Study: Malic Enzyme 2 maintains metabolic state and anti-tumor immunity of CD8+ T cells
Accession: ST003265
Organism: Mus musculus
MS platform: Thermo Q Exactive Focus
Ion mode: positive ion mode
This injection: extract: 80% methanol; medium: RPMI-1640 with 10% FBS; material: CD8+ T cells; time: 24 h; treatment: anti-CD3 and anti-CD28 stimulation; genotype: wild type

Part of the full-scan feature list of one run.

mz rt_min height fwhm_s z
318.918 14.32 4.6e5 15 -
374.827 14.32 4.3e5 8 -
428.795 14.32 4.2e5 10 -
140.936 14.32 4.1e5 12 -
414.743 14.32 4.1e5 12 -
156.042 14.32 4.0e5 10 -
176.879 14.32 3.9e5 12 -
112.896 14.32 3.5e5 15 -
568.783 14.32 3.1e5 8 -
414.762 14.32 3.1e5 11 -
472.785 14.32 3.1e5 8 -
472.803 14.32 2.9e5 5 -
676.656 14.32 2.8e5 14 -
510.741 14.32 2.8e5 7 -
528.848 14.32 2.7e5 8 -
278.830 14.32 2.6e5 12 -
378.786 14.32 2.5e5 14 -
530.818 14.32 2.3e5 8 -
222.899 14.32 2.2e5 11 -
416.741 14.32 2.1e5 12 -
424.282 14.32 2.1e5 11 -
237.918 14.32 2.1e5 12 -
578.698 14.32 2.1e5 9 -
260.836 14.32 1.9e5 12 -
368.219 14.32 1.8e5 11 -
432.869 14.32 1.8e5 5 -
212.852 14.32 1.8e5 18 -
176.843 14.32 1.7e5 11 -
416.867 14.32 1.6e5 15 -
336.890 14.32 1.5e5 8 -
398.788 14.32 1.4e5 5 -
238.885 14.32 1.3e5 8 -
147.168 14.32 1.3e5 7 -
370.754 14.35 1.2e6 14 -
162.899 14.35 1.2e6 18 -
232.841 14.35 1.1e6 15 -
376.787 14.35 7.2e5 14 -
212.043 14.35 5.6e5 8 -
314.845 14.35 5.4e5 15 -
372.752 14.35 5.0e5 15 -
